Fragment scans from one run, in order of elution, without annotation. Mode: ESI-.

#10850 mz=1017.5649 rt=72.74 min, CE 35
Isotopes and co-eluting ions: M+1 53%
309.3855 263
453.4427 92
601.4361 524
689.1025 187
695.8156 135
972.4347 363
982.4775 999
1000.6127 471

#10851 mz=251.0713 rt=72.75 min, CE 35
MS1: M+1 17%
83.0277 84
149.0803 297
161.2110 177
179.1953 157
181.0311 100
194.1067 151
205.2050 386
208.1424 704
209.0064 273
222.1102 670
223.2169 999
224.1506 102
233.2404 351
236.7634 122

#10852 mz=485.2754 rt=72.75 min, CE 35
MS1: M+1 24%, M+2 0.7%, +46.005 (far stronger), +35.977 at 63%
249.2108 999
250.2392 501
253.0673 152

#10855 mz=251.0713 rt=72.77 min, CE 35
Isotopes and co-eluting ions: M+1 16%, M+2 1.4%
97.0036 40
146.0798 54
149.0419 54
180.1693 95
181.0979 195
182.1751 42
193.0582 64
203.0268 131
207.2250 622
208.0136 391
208.9999 173
221.9630 308
223.1531 999
224.2805 75

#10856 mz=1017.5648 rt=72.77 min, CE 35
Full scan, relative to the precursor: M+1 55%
310.2715 173
386.4597 90
476.4774 217
517.2808 181
715.3843 688
786.4210 999
858.7626 600
956.7081 237
971.6272 399
974.3120 432
981.3804 392
986.3640 181

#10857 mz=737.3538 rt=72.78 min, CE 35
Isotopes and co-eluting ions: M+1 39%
251.1998 999
327.4057 60
380.9396 76
381.8928 47
679.1627 47
693.6394 72
701.5263 101
719.7464 65

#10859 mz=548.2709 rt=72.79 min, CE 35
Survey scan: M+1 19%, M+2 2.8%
251.2796 495
279.9788 491
345.1101 383
373.2296 703
460.2598 764
465.0115 208
489.5430 196
505.5721 999
513.6050 657
521.0622 778
529.6253 218
531.0840 332
531.7255 567
532.5492 404

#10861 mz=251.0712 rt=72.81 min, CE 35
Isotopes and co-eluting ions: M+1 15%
148.8172 148
152.8319 162
180.2200 285
181.1560 161
193.1040 270
194.8670 168
207.1461 957
208.1396 966
221.0855 221
222.0188 225
223.0784 999
224.0745 207
230.2107 138
232.2579 358

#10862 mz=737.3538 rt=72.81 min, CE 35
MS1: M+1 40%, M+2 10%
251.1302 999
457.3871 44
665.9307 51
691.3910 99
700.9955 68
719.3759 108

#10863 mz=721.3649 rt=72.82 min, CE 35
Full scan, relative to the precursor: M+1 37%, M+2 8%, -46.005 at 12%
397.1652 92
675.2479 999

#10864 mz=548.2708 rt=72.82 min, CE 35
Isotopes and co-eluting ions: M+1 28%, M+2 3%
207.1535 187
217.9819 203
297.0579 178
325.0330 413
337.0285 224
355.1881 191
381.2677 173
406.8513 255
449.1984 254
465.4768 225
486.0358 297
505.2990 999
512.1240 222
531.1750 983

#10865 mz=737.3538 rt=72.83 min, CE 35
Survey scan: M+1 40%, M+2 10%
251.1452 999
251.9683 587
406.1902 92
442.3553 139
448.2211 85
605.5661 272
631.1391 123
650.4024 170
652.3505 162
656.3470 111
692.8491 253
694.3570 124
702.3060 245
720.1688 124

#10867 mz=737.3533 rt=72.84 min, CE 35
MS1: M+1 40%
251.0851 999
691.1498 64
719.2388 70

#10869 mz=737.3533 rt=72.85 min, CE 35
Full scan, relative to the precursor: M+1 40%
251.0530 999
252.1944 655
298.3561 69
309.1455 110
381.9888 146
486.4615 184
532.2695 116
562.1776 157
675.5426 158
692.5038 134
693.3911 85
694.4643 177
702.1384 80
720.3250 89

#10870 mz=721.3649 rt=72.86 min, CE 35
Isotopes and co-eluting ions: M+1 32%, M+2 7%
391.1447 45
397.2248 113
398.2104 41
469.3337 118
470.4259 104
675.2592 999
676.2705 937

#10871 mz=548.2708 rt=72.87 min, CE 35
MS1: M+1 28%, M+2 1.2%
219.0647 187
311.2004 187
403.1551 187
444.4296 162
471.3339 161
473.0589 516
476.2759 154
487.7173 723
489.2186 263
517.5727 174
529.4633 502
530.1806 999
531.7130 254
532.4445 358

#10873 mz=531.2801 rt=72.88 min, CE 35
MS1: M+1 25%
249.2163 693
253.0979 132
485.0892 999

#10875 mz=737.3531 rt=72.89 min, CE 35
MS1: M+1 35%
251.1757 999
255.2486 108
365.0659 261
381.7126 215
417.1077 213
487.0236 63
553.4717 160
559.1516 93
648.7111 450
670.2407 91
694.5464 89
702.3881 161
719.0507 80
720.5479 139

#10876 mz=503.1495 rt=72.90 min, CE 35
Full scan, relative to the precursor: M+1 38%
179.0855 65
251.1263 999
387.0736 92
411.3172 58
418.2619 405
419.0277 114
428.0631 113
440.9061 163
441.6585 133
457.4281 98
459.5490 247
485.3088 205
488.2719 104
489.0829 76

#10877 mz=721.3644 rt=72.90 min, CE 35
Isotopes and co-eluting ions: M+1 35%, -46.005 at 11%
397.1176 55
398.0596 60
675.3184 999
676.3276 655

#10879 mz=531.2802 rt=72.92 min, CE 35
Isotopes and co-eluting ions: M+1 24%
249.2091 815
253.1046 136
485.1342 999

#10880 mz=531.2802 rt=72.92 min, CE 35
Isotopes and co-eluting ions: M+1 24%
249.2167 406
250.3156 515
253.1594 95
254.0952 49
485.3182 226
486.2393 999

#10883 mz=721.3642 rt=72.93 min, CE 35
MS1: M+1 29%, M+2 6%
397.3112 46
469.2529 49
675.2391 999
676.3567 199

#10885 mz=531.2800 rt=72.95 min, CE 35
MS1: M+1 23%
249.1736 768
253.0741 130
485.0919 999

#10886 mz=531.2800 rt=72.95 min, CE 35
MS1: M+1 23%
249.2378 380
250.2652 525
253.1702 80
254.2238 41
485.3746 198
486.2328 999

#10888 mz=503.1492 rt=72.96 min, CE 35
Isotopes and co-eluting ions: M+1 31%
251.1352 999
252.0674 818
387.1842 41
405.2210 51
441.7396 125
449.3132 47
457.1123 74
458.1792 76
468.1464 55
472.4826 56
474.2296 75

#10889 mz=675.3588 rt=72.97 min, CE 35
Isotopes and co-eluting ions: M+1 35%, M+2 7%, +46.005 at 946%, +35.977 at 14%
235.0198 75
277.2513 57
287.2199 45
397.2664 999
415.1804 336
657.3928 55

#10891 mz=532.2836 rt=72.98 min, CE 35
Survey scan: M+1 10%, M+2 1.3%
249.1977 440
250.1902 631
253.1650 65
254.0770 88
485.5684 387
486.1992 999

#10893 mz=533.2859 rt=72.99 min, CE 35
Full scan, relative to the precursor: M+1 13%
190.8727 42
249.2810 432
250.2822 214
365.1737 72
409.4714 97
435.1213 53
485.0458 92
487.3801 999
489.1285 141
498.6058 56
515.2068 468

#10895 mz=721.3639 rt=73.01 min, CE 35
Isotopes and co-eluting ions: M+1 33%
259.0221 40
397.1615 68
398.3794 50
399.3821 41
470.3585 56
661.1970 45
674.9584 55
676.3022 999
677.3899 779

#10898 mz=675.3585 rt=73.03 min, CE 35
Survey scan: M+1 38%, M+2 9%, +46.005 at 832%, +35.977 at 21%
235.1492 56
305.1923 51
397.1943 999
415.2726 367
657.1808 80

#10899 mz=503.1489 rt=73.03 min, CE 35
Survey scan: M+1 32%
176.0861 225
252.2333 843
253.2341 631
384.1684 303
393.1329 254
415.2728 241
433.0955 380
459.0533 999
460.9091 433
468.2856 268
469.4059 289
473.2386 360
479.9456 566
487.5092 643

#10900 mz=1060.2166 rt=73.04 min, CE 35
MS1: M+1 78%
809.2169 999

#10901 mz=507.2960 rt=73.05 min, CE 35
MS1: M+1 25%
145.0488 45
415.3686 548
433.3156 999

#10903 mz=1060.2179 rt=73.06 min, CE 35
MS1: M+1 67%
809.2545 999

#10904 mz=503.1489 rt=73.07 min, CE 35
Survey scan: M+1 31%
231.2236 329
251.1573 303
251.9201 649
253.3108 999
366.0853 289
415.3112 266
443.4489 290
449.0823 652
458.0669 901
458.8407 449
477.4685 399
482.8998 508
486.8569 747
487.5302 612

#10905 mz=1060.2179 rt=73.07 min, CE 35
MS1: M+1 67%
809.3037 999
810.2487 662

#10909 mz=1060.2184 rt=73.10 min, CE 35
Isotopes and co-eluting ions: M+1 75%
809.2334 999

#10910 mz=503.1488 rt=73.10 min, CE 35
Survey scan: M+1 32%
208.2042 334
251.1831 999
252.1357 571
253.1549 865
275.3281 177
413.3123 203
458.2059 172
458.9690 400
461.4141 289
473.4109 315
477.4953 248
486.1796 117
487.2625 734
489.0746 176

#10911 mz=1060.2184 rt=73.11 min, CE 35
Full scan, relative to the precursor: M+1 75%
809.2593 999
810.2532 588

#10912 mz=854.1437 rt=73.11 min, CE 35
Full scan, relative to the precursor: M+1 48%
558.1875 400
559.2067 295
603.0576 649
809.2244 999

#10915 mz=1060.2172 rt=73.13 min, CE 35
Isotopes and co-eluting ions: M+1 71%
809.2599 999
810.2451 819

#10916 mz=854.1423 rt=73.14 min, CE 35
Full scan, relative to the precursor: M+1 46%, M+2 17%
558.1647 395
559.2469 349
603.0987 743
809.2308 999

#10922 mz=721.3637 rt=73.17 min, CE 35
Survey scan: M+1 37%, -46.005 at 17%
397.3142 137
469.2228 48
675.2381 999

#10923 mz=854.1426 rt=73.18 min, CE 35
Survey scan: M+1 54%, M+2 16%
558.1644 397
559.3015 319
603.0920 704
809.2267 999

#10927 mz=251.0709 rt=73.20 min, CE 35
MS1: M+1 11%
149.0968 151
164.9733 175
174.0666 93
207.0089 359
208.1281 815
209.1720 89
222.1218 999
223.0469 451

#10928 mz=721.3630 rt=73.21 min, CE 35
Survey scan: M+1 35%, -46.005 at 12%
397.2466 217
469.2391 109
625.4681 41
675.2402 999

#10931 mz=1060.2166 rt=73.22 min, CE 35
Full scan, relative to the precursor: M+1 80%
809.4381 461
810.2759 999
811.2660 528

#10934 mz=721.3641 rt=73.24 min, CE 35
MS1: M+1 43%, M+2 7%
391.2252 64
397.2887 165
415.3306 63
469.3104 190
625.3473 48
675.2128 999
702.2919 67

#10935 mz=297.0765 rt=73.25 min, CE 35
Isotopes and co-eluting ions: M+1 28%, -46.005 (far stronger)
135.0557 52
148.9653 72
181.1938 62
182.9766 294
200.9649 76
209.0655 88
211.1242 78
213.1233 119
225.0631 130
251.1389 528
253.1805 526
261.1672 88
279.1057 999
281.1950 186

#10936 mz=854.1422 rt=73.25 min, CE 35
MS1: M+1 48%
558.1655 498
559.2236 492
560.2552 143
603.0988 943
604.0650 303
809.2733 999
810.2299 636

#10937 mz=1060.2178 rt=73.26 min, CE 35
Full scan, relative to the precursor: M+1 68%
809.2617 319
810.2654 999
811.2197 692

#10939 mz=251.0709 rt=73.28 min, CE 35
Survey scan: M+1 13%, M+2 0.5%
117.8680 42
149.0890 79
169.2033 53
174.0847 152
175.1722 55
182.1546 166
206.0635 273
207.2514 387
208.1600 789
209.1384 413
210.1788 55
222.0966 407
223.1589 999
224.0982 776

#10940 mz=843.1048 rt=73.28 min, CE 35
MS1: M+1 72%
593.0915 999

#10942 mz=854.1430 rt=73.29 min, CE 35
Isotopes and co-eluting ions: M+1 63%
558.2271 480
559.2210 485
560.3226 171
603.1112 946
604.1926 289
809.2278 999
810.2311 679

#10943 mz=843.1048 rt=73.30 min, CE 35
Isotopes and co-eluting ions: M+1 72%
593.1413 999
594.1523 362

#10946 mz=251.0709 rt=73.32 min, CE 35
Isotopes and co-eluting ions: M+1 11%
105.0533 58
133.9453 83
146.1451 42
179.1077 57
195.0451 43
205.1214 85
206.9983 460
208.1446 999
209.1818 140
222.1792 129
223.2051 384
224.1568 785
224.9850 71
233.8911 73

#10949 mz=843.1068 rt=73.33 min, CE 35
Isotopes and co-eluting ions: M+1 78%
593.1273 999

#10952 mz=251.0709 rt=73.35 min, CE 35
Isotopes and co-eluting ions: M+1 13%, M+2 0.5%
146.1363 55
148.8869 107
180.1653 60
180.8122 69
194.2308 55
206.1955 128
207.0451 323
208.0571 999
209.1970 654
210.0626 66
221.9509 472
223.2486 683
224.1523 541
235.2562 61

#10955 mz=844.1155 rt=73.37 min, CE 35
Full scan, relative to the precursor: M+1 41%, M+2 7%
593.1933 999

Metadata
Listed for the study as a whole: Petroselinum crispum, blank sample
Instrument: LTQ-FT (Thermo Fisher Scientific)
Sample: cultivar: Paramount; tissue: shoot; organism: Petroselinum crispum
Dataset: LC-MS analysis of parsley
Accession: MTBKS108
